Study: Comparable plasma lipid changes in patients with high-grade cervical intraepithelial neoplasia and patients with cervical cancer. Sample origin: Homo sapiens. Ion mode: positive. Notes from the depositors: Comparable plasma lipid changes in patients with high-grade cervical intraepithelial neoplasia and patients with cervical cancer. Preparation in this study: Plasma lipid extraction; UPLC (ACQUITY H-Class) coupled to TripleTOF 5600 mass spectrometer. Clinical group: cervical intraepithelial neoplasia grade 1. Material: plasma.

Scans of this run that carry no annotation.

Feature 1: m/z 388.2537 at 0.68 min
strong (>30%): 371.218 371.223 371.229 371.234 388.254 388.259
medium (5-30%): 133.080 177.111 327.197 371.210 371.240 371.313
weak (<5%): 372.027 377.426

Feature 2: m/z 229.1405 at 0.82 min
strong (>30%): 229.139
weak (<5%): 59.076

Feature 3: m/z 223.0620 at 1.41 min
strong (>30%): 207.030 223.059 223.066
medium (5-30%): 149.020 178.892 207.021
weak (<5%): 64.979

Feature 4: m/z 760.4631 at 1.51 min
strong (>30%): 760.459 760.471
medium (5-30%): 132.959 729.399

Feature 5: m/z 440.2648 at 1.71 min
strong (>30%): 423.241 440.259 440.265
medium (5-30%): 57.072 113.131 113.140 180.979 198.984 198.998 311.108 311.115 311.120 311.128 423.229

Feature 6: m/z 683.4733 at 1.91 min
strong (>30%): 683.472 683.483
medium (5-30%): 621.933 681.357

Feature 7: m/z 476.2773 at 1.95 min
strong (>30%): 476.274 476.280
medium (5-30%): 335.248 458.271 458.277 459.285
weak (<5%): 59.069 458.256

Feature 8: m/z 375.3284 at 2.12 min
strong (>30%): 375.328
medium (5-30%): 255.227 256.241
weak (<5%): 59.072 91.054 128.956 205.005 241.112 248.244 256.221 257.190 288.057 288.180 297.276 315.027 315.270

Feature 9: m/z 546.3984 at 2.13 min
strong (>30%): 546.393 546.399
medium (5-30%): 105.070 184.069 297.161 335.250 494.303 529.360 544.686

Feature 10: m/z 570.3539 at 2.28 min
strong (>30%): 544.335 570.348 570.358
medium (5-30%): 184.071 544.326 553.415

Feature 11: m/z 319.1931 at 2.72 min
strong (>30%): 319.189 319.194
weak (<5%): 99.049 114.075 258.963 259.145 260.135 275.001 277.175 301.901

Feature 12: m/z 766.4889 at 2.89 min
strong (>30%): 518.309 518.322 518.328 766.484 766.496
medium (5-30%): 518.344 519.310 519.316 519.329

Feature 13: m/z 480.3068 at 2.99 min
strong (>30%): 339.281 339.291 480.301 480.307
medium (5-30%): 216.059 422.268 462.291
weak (<5%): 107.086

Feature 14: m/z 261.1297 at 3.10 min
strong (>30%): 261.130
medium (5-30%): 200.976
weak (<5%): 57.084 59.062 65.051 97.107 156.101 172.939 178.018 183.120 191.092 191.109 200.968 201.038

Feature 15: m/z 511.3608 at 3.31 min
strong (>30%): 511.355 511.361
weak (<5%): 59.064 184.071 480.356 493.334 493.368

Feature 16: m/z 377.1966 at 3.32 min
strong (>30%): 295.190 336.219 377.195 377.201
medium (5-30%): 295.200 336.224

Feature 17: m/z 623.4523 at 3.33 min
strong (>30%): 623.449 623.459
medium (5-30%): 482.356 614.933
weak (<5%): 199.127 322.966

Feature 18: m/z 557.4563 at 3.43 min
strong (>30%): 428.264 437.220 548.891 557.451

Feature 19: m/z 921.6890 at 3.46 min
strong (>30%): 921.678 921.700
weak (<5%): 207.095 859.433 877.847 878.094 890.893 919.081 919.676 919.745

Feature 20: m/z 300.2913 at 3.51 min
strong (>30%): 283.168 283.175 283.180
medium (5-30%): 89.058 133.082 177.113 239.147 283.265 283.284 300.295

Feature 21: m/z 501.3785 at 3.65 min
strong (>30%): 501.372 501.375 501.378 501.382 501.385
medium (5-30%): 59.061 62.068 88.111 89.118 131.117 152.121 257.197 331.891 356.858 376.337 377.854 381.367 440.297 440.967 441.228 441.314 443.192

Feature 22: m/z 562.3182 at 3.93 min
strong (>30%): 562.315 562.322
medium (5-30%): 506.291 546.354
weak (<5%): 60.063 503.238

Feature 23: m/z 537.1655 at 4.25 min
strong (>30%): 537.163 537.169
medium (5-30%): 281.053 282.051 504.081 520.124 520.131 520.141

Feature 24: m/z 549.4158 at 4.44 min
strong (>30%): 549.410 549.420
medium (5-30%): 406.253 489.247 532.438 540.895 540.908 540.918
weak (<5%): 105.917

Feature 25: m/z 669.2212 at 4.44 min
strong (>30%): 669.214 669.221 669.228
medium (5-30%): 59.059 59.063 59.071

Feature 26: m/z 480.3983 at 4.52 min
strong (>30%): 88.111 461.971 463.375 463.384 463.393 463.406 480.396 480.403

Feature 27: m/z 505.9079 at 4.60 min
strong (>30%): 497.369 497.381 505.903
medium (5-30%): 85.113 177.118 362.725

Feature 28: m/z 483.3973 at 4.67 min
strong (>30%): 474.858 474.874 483.391
medium (5-30%): 340.203 382.265 466.356 475.351

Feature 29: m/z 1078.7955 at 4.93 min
strong (>30%): 1078.783 1078.797 1078.810
medium (5-30%): 534.494 788.823 860.600 935.445 946.580 954.743 954.879 956.019 965.087 966.106 975.130 975.346 979.803 1076.417

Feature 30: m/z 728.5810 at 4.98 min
strong (>30%): 728.572 728.584 728.591
medium (5-30%): 711.572
weak (<5%): 309.196 317.200 404.407 486.729 599.849 604.818 606.755 624.815 625.112 646.781 666.932 668.294 669.160

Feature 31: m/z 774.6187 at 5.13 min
strong (>30%): 774.618 774.626
weak (<5%): 490.182 562.824 712.767 712.835 713.212 714.322 714.454 714.790 715.077

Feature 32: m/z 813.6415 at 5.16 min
strong (>30%): 813.639 813.651
medium (5-30%): 782.566 795.596
weak (<5%): 157.080 753.715 755.932 769.836

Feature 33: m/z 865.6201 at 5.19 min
strong (>30%): 865.615 865.623 865.631
weak (<5%): 680.457 683.781 701.900 725.494 759.829 782.021 802.838 805.731 805.855 819.376 821.411 821.816 822.209

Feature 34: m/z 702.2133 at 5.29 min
strong (>30%): 371.092 445.128 702.217
medium (5-30%): 297.086 429.097

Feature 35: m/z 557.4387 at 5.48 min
strong (>30%): 557.437
medium (5-30%): 141.171 164.992 453.267 454.191 495.854 497.211 497.350 497.854 498.917 512.938 513.847 548.887

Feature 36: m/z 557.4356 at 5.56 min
strong (>30%): 557.434 557.444
medium (5-30%): 548.887
weak (<5%): 133.091

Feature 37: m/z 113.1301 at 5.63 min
strong (>30%): 57.071 58.068 68.050 69.036 69.044 70.070 71.088 72.044 84.081 84.092 85.000

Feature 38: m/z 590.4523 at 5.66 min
strong (>30%): 590.450 590.457
weak (<5%): 184.048 546.913

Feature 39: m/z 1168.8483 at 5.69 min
strong (>30%): 1168.843 1168.858
medium (5-30%): 930.866 986.826 987.638 1002.699 1020.693 1024.791 1029.972 1040.131 1045.277 1048.647 1056.434 1064.768 1065.099 1075.972 1076.927 1078.667

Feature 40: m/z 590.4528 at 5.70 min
strong (>30%): 590.447 590.453
weak (<5%): 121.059 413.286 530.940 532.350 533.091 546.886

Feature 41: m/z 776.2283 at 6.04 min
strong (>30%): 776.221 776.229
medium (5-30%): 371.107 429.083 741.170

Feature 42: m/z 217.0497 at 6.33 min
strong (>30%): 158.008 158.012 158.015
medium (5-30%): 98.977 111.116 129.128 173.080 217.050

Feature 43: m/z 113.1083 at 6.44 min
strong (>30%): 113.107 113.110
medium (5-30%): 57.078 68.054 69.033 69.046 71.089 85.075

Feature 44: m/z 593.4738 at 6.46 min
strong (>30%): 593.471 593.478
medium (5-30%): 584.928

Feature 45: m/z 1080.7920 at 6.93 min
strong (>30%): 1080.793 1080.807
medium (5-30%): 309.184 936.587 941.106 949.055 960.616 974.887 977.823 978.822 987.652 991.020 991.234 993.655 1018.635 1018.771 1019.132 1019.880 1077.526

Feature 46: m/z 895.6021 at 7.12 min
strong (>30%): 895.592 895.609
weak (<5%): 332.901 479.261 749.400 771.864 772.610 781.105 791.369 791.747 803.070 804.532 804.652 807.970 812.813 833.715

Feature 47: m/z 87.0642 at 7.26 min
strong (>30%): 87.061
medium (5-30%): 59.048 59.056 59.073 69.068 70.031 70.037

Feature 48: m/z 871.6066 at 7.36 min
strong (>30%): 871.599 871.608 871.616
medium (5-30%): 780.545 780.569
weak (<5%): 184.073

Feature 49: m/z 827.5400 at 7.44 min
strong (>30%): 827.537
medium (5-30%): 549.473 550.497 703.818 721.898 723.087 745.109 767.106 767.642 774.689 810.522

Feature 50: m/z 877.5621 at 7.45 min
strong (>30%): 600.503 600.514 600.521 860.534 860.546 860.555 877.556 877.569
medium (5-30%): 600.486 600.528 860.513

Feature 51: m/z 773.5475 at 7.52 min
strong (>30%): 773.495 773.507 773.515 773.523 773.531 773.539 773.550 773.617
medium (5-30%): 773.464 773.566 773.578 773.594 773.602 773.637

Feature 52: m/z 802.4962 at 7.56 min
strong (>30%): 802.486 802.506
medium (5-30%): 222.018

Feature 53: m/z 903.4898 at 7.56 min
strong (>30%): 903.483 903.496
medium (5-30%): 626.508 626.522 626.540 886.533 886.550 886.563

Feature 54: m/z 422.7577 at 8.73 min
strong (>30%): 367.187 367.192 367.198 422.756 422.761
medium (5-30%): 367.176 367.206 368.197

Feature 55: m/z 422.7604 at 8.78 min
strong (>30%): 367.189 367.195 367.206 422.758 422.764
medium (5-30%): 367.178 367.184

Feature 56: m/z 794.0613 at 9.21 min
strong (>30%): 782.542 782.558 782.569 783.546 783.554 783.570 794.050 794.066

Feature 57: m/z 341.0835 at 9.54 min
strong (>30%): 341.084
medium (5-30%): 91.053 137.125 161.065 187.136 200.083 228.099 233.029 298.941 305.072 324.077

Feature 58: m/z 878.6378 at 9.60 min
strong (>30%): 784.607 820.570 820.578 820.586 820.598 878.629 878.641 878.650
medium (5-30%): 820.557

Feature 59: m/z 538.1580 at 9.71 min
strong (>30%): 538.162
medium (5-30%): 283.049 505.106 521.118
weak (<5%): 221.080 372.161 536.148 536.492

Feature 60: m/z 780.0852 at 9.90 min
strong (>30%): 753.587 753.595 753.606 753.622 753.641 775.597 780.093
medium (5-30%): 775.582

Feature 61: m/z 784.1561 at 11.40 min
strong (>30%): 184.069 184.077

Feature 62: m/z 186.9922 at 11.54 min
strong (>30%): 104.998 105.025 127.954 145.095 186.994
medium (5-30%): 58.972 60.092 127.091 128.103 129.101 131.076 142.064

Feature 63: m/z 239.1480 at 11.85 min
strong (>30%): 239.146
medium (5-30%): 89.056 89.064 133.078 133.085 155.089 177.116 180.975 195.124 197.088
